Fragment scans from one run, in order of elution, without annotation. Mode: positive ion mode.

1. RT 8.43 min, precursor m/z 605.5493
# ProductMz | Rel. Int. (%)
224.2348 | 8
236.2367 | 100
237.2401 | 73
250.2519 | 7
254.2480 | 17
255.2510 | 11
264.2669 | 37
265.2714 | 39
575.5933 | 13
587.5969 | 44

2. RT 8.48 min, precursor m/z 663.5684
# ProductMz | Rel. Int. (%)
278.2852 | 24
279.2880 | 15
295.2267 | 9
369.3525 | 37
495.2663 | 13
551.3231 | 25
607.3946 | 23
627.6288 | 17
645.6345 | 100
663.5651 | 55

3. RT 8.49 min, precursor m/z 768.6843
# ProductMz | Rel. Int. (%)
184.0730 | 56
310.3094 | 54
341.2992 | 10
361.2719 | 27
389.3166 | 16
579.5185 | 9
627.5414 | 26
627.5613 | 12
669.6435 | 16
768.6795 | 100

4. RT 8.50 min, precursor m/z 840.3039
# ProductMz | Rel. Int. (%)
100.1117 | 10
657.6204 | 17
780.5338 | 8
780.6203 | 9
781.6147 | 19
781.6429 | 16
782.5591 | 8
837.7123 | 11
838.6644 | 9
840.3073 | 100

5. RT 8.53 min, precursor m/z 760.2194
# ProductMz | Rel. Int. (%)
184.0738 | 55
221.0798 | 4
281.0500 | 11
326.9779 | 5
341.0240 | 7
357.0674 | 6
503.1098 | 5
504.1124 | 7
505.1006 | 6
760.2255 | 100

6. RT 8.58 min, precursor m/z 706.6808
# ProductMz | Rel. Int. (%)
385.3475 | 31
407.3159 | 9
409.3328 | 11
411.3473 | 12
433.3321 | 14
547.4711 | 8
573.4892 | 8
671.5588 | 9
689.5674 | 11
706.6791 | 100

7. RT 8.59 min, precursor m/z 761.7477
# ProductMz | Rel. Int. (%)
184.0731 | 45
185.0752 | 8
264.2699 | 9
278.2846 | 8
337.2706 | 2
626.6213 | 10
644.6328 | 100
662.6436 | 31
744.5565 | 5
761.7477 | 32

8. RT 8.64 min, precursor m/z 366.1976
# ProductMz | Rel. Int. (%)
84.0809 | 4
88.1139 | 29
139.0184 | 4
181.0633 | 6
201.0458 | 7
223.0653 | 3
239.1412 | 2
279.0938 | 100
282.1783 | 6
349.2061 | 3

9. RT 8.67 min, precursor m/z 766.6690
# ProductMz | Rel. Int. (%)
88.0772 | 2
88.1136 | 14
100.1131 | 1
101.1130 | 1
102.1303 | 1
184.0740 | 1
282.2794 | 1
308.2961 | 1
684.6259 | 1
766.6700 | 100

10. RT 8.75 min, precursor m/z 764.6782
# ProductMz | Rel. Int. (%)
83.0867 | 1
100.1129 | 14
102.1286 | 1
184.0745 | 1
579.5349 | 6
647.6470 | 2
664.6600 | 1
665.6636 | 3
764.6747 | 100

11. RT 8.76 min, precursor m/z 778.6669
# ProductMz | Rel. Int. (%)
88.1124 | 7
221.0468 | 8
461.2975 | 3
473.3299 | 13
491.3359 | 2
547.4771 | 2
725.6094 | 5
743.6221 | 47
761.6340 | 7
778.6674 | 100

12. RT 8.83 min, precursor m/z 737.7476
# ProductMz | Rel. Int. (%)
88.1134 | 42
264.2694 | 17
282.2778 | 2
614.6206 | 8
632.6345 | 82
650.6456 | 31
737.7474 | 100

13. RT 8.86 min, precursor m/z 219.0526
# ProductMz | Rel. Int. (%)
54.9898 | 7
71.9537 | 4
98.9764 | 100
158.9971 | 18
159.0332 | 35
203.1384 | 3
203.1544 | 2
219.0565 | 3

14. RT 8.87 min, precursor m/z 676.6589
# ProductMz | Rel. Int. (%)
262.2513 | 3
264.2689 | 13
290.2839 | 7
292.3004 | 7
616.1765 | 5
640.6329 | 8
658.6484 | 100
676.6508 | 77

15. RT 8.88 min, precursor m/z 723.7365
# ProductMz | Rel. Int. (%)
74.0980 | 12
88.1135 | 2
264.2690 | 8
608.5666 | 1
614.6236 | 2
618.6278 | 2
632.6334 | 38
636.6445 | 2
650.6450 | 16
723.7333 | 100

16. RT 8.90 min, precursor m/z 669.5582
# ProductMz | Rel. Int. (%)
147.1167 | 2
161.1327 | 3
217.1939 | 3
247.2407 | 2
287.2757 | 2
301.2128 | 4
367.3328 | 2
369.3528 | 57
634.5743 | 4
669.5605 | 100

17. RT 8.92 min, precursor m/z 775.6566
# ProductMz | Rel. Int. (%)
59.0629 | 5
184.0726 | 5
262.2511 | 2
290.2852 | 1
445.2044 | 3
640.6352 | 1
658.6509 | 21
676.6609 | 8
715.4579 | 16
775.6486 | 100

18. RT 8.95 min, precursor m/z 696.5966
# ProductMz | Rel. Int. (%)
293.2090 | 8
311.2226 | 8
369.3519 | 61
397.3316 | 11
423.3494 | 5
437.3593 | 6
577.5192 | 5
581.5397 | 26
678.6740 | 6
696.6037 | 100

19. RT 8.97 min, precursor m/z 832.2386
# ProductMz | Rel. Int. (%)
184.0732 | 8
221.0857 | 4
281.0493 | 5
355.0733 | 18
415.0309 | 3
429.0940 | 3
503.1096 | 3
649.5247 | 3
772.6118 | 4
832.2373 | 100

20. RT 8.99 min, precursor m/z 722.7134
# ProductMz | Rel. Int. (%)
59.0630 | 10
423.3436 | 4
425.3629 | 8
463.3771 | 5
477.3896 | 3
561.4886 | 4
607.5639 | 3
623.6496 | 6
646.6489 | 3
722.7119 | 100

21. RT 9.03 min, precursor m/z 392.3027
# ProductMz | Rel. Int. (%)
57.0725 | 3
71.0873 | 3
149.0224 | 100
150.0261 | 60
167.0336 | 14
168.0387 | 10
262.1487 | 3
271.9360 | 4
279.1637 | 4
280.1613 | 8

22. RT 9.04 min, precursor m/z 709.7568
# ProductMz | Rel. Int. (%)
88.1125 | 33
264.2697 | 18
604.6299 | 7
622.6485 | 31
628.6490 | 10
646.6492 | 78
664.4572 | 3
664.6630 | 44
674.6091 | 5
709.7511 | 100

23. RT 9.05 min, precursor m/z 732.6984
# ProductMz | Rel. Int. (%)
88.1135 | 15
184.0728 | 16
369.3531 | 3
370.3549 | 9
371.3571 | 7
547.3334 | 2
646.6443 | 2
674.6300 | 3
730.2464 | 2
732.7005 | 100

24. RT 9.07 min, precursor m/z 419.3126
# ProductMz | Rel. Int. (%)
71.0871 | 10
88.1136 | 7
127.1460 | 9
149.0240 | 55
275.1667 | 12
293.1714 | 9
336.2023 | 10
384.3214 | 15
402.3483 | 7
419.3147 | 100

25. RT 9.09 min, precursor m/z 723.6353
# ProductMz | Rel. Int. (%)
59.0627 | 8
423.3488 | 1
426.3661 | 2
522.4650 | 3
564.5151 | 2
608.5736 | 4
623.6541 | 1
660.6729 | 1
663.4571 | 4
723.6381 | 100

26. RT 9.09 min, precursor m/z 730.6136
# ProductMz | Rel. Int. (%)
184.0718 | 10
243.2124 | 3
287.2744 | 3
327.2286 | 5
367.3377 | 5
369.3507 | 100
632.6393 | 3
695.5754 | 25
695.6133 | 3
730.6067 | 95

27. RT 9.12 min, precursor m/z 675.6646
# ProductMz | Rel. Int. (%)
360.3522 | 30
640.6270 | 100
658.6386 | 3
675.6646 | 11

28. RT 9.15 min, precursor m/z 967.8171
# ProductMz | Rel. Int. (%)
184.0732 | 14
685.5452 | 1
880.7175 | 4
932.7777 | 2
949.8286 | 2
964.6875 | 1
967.8188 | 100

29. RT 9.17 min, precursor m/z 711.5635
# ProductMz | Rel. Int. (%)
369.3501 | 17
370.3560 | 12
411.3472 | 76
412.3499 | 100
437.3631 | 58
438.3667 | 94
466.3981 | 13
550.4884 | 12
577.5234 | 16
578.5245 | 80

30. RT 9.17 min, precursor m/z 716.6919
# ProductMz | Rel. Int. (%)
59.0634 | 24
369.3619 | 1
714.4127 | 1
716.6915 | 100

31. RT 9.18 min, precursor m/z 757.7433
# ProductMz | Rel. Int. (%)
55.0575 | 2
83.0871 | 6
100.1133 | 69
337.2411 | 3
338.2452 | 2
697.5889 | 7
755.3246 | 2
757.7428 | 100

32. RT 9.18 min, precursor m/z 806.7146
# ProductMz | Rel. Int. (%)
88.1133 | 18
184.0734 | 28
521.4554 | 6
547.4697 | 13
549.4868 | 11
575.5024 | 100
603.5340 | 23
702.6025 | 24
747.4935 | 5
789.6623 | 6

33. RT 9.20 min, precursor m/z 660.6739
# ProductMz | Rel. Int. (%)
252.2678 | 1
264.2681 | 13
282.2793 | 2
292.3000 | 16
310.3116 | 2
361.3539 | 2
362.3584 | 2
630.6562 | 2
642.6364 | 42
660.6650 | 100

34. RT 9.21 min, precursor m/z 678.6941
# ProductMz | Rel. Int. (%)
264.2689 | 17
282.2784 | 3
292.2997 | 17
361.3556 | 5
362.3580 | 6
363.3632 | 3
641.6318 | 6
642.6505 | 13
643.6381 | 100
660.6650 | 88

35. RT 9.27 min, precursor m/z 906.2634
# ProductMz | Rel. Int. (%)
207.0327 | 1
221.0849 | 3
281.0515 | 4
295.1045 | 1
341.0186 | 5
355.0698 | 10
429.0879 | 17
503.1090 | 2
889.2318 | 1
906.2579 | 100

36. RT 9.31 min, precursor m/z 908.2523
# ProductMz | Rel. Int. (%)
281.0474 | 4
355.0728 | 5
356.0752 | 5
429.0869 | 6
430.0922 | 3
431.0901 | 5
597.4860 | 9
599.4972 | 5
813.3539 | 3
908.2548 | 100

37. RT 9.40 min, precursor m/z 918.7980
# ProductMz | Rel. Int. (%)
599.5023 | 3
601.5203 | 52
603.5346 | 26
605.5421 | 2
619.5262 | 4
823.4768 | 2
865.7653 | 5
883.7759 | 62
901.7819 | 7
918.8047 | 100

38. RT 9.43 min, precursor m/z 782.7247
# ProductMz | Rel. Int. (%)
88.0769 | 8
88.1124 | 39
184.0727 | 100
551.5040 | 10
577.5181 | 5
599.4974 | 11
599.5439 | 4
723.4893 | 21

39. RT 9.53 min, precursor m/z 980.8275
# ProductMz | Rel. Int. (%)
281.0529 | 2
291.2318 | 7
429.0893 | 2
655.4947 | 12
963.7325 | 100

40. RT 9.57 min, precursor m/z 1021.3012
# ProductMz | Rel. Int. (%)
59.0631 | 4
1002.8737 | 2
1021.3059 | 100

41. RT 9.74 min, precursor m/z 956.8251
# ProductMz | Rel. Int. (%)
88.1122 | 3
100.1105 | 1
611.5023 | 1
657.5443 | 1
659.5042 | 1
798.6603 | 3
873.7078 | 1
874.7028 | 24
898.6976 | 6
956.8120 | 100

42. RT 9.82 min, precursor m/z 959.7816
# ProductMz | Rel. Int. (%)
59.0626 | 3
88.1135 | 1
519.4510 | 1
824.6940 | 1
874.7018 | 12
899.6713 | 23
900.6396 | 1
900.6688 | 1
901.7104 | 2
959.7904 | 100

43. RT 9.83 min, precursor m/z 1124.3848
# ProductMz | Rel. Int. (%)
88.0776 | 4
88.1140 | 45
899.7035 | 14
950.7159 | 19
1124.3992 | 100

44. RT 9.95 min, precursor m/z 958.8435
# ProductMz | Rel. Int. (%)
88.1137 | 2
599.5043 | 5
611.5041 | 3
625.5192 | 3
637.5192 | 6
875.7100 | 3
876.7136 | 100
900.7165 | 5
941.7576 | 4

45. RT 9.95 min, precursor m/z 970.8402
# ProductMz | Rel. Int. (%)
337.2738 | 8
623.5041 | 63
625.5186 | 100
647.5040 | 12
649.5200 | 66
651.5332 | 7
671.5054 | 8
673.5209 | 12
697.5203 | 16
953.7605 | 39

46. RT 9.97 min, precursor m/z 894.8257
# ProductMz | Rel. Int. (%)
311.2392 | 9
549.4882 | 100
573.4891 | 14
575.5018 | 9
595.4733 | 9
599.5037 | 7
621.4888 | 25
623.5045 | 21
649.5196 | 9
877.7287 | 24

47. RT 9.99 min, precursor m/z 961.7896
# ProductMz | Rel. Int. (%)
59.0635 | 4
369.3499 | 1
597.4784 | 1
599.4944 | 1
876.7115 | 13
901.7172 | 14
903.7312 | 7
926.7856 | 3
944.7625 | 2
961.7952 | 100

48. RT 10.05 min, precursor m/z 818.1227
# ProductMz | Rel. Int. (%)
184.0744 | 100
518.5377 | 52
520.5499 | 13
545.4611 | 26

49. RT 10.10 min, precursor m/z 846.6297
# ProductMz | Rel. Int. (%)
263.2377 | 9
547.4715 | 72
549.4869 | 100
551.5072 | 10
573.4868 | 91
575.5023 | 82
577.5176 | 12
601.5185 | 74
811.7188 | 9
829.7278 | 43

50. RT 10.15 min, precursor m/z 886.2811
# ProductMz | Rel. Int. (%)
563.5032 | 30
564.5081 | 68
573.4885 | 37
575.5032 | 59
577.5190 | 41
581.8340 | 99
599.5024 | 57
601.5229 | 43
613.8948 | 39
867.8337 | 100

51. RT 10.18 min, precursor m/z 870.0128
# ProductMz | Rel. Int. (%)
88.1145 | 100
89.1141 | 42
265.2775 | 26
570.5563 | 87
572.5631 | 39
573.4915 | 29
589.5157 | 39
782.5797 | 34
851.7570 | 24
851.8063 | 24

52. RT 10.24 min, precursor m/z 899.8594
# ProductMz | Rel. Int. (%)
576.5094 | 48
577.5210 | 59
578.5235 | 93
599.5054 | 47
600.5086 | 82
601.5212 | 38
602.5242 | 71
604.5397 | 69
626.5248 | 65
882.7647 | 100

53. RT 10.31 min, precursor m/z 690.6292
# ProductMz | Rel. Int. (%)
147.1155 | 2
161.1326 | 3
369.3511 | 46
370.3555 | 100
371.3593 | 68

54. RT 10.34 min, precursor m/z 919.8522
# ProductMz | Rel. Int. (%)
88.1129 | 2
612.8899 | 3
613.8942 | 50
614.8972 | 100
615.9012 | 12
919.8542 | 26

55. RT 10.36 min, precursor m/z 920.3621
# ProductMz | Rel. Int. (%)
612.8842 | 1
613.8923 | 18
614.8961 | 45
615.8984 | 51
616.9011 | 3
920.3568 | 100

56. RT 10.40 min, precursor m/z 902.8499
# ProductMz | Rel. Int. (%)
578.5234 | 24
600.5084 | 35
601.5150 | 61
602.5231 | 80
603.5278 | 100
604.5391 | 71
605.5425 | 79
628.5405 | 22
629.5434 | 31
885.7833 | 71

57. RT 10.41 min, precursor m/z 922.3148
# ProductMz | Rel. Int. (%)
577.5197 | 4
579.5181 | 2
600.4958 | 3
601.5144 | 3
602.5242 | 4
603.5319 | 5
604.5420 | 4
605.5405 | 3
616.9040 | 3
922.3043 | 100

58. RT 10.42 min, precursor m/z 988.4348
# ProductMz | Rel. Int. (%)
88.0784 | 1
88.1127 | 10
102.0913 | 1
829.7286 | 1
882.8564 | 2
905.7582 | 4
906.7668 | 27
930.7597 | 1
953.6197 | 3
988.4261 | 100

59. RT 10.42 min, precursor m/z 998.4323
# ProductMz | Rel. Int. (%)
83.0870 | 6
88.0786 | 11
88.1144 | 100
89.1190 | 30
100.1109 | 22
100.1208 | 6
116.1420 | 15
355.0603 | 15
628.5333 | 15

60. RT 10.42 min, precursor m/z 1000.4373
# ProductMz | Rel. Int. (%)
88.1179 | 2
100.1142 | 6
102.1289 | 2
116.1457 | 2
371.1124 | 2
655.5517 | 2
882.8773 | 6
940.7621 | 1
947.7035 | 2
1000.4340 | 100

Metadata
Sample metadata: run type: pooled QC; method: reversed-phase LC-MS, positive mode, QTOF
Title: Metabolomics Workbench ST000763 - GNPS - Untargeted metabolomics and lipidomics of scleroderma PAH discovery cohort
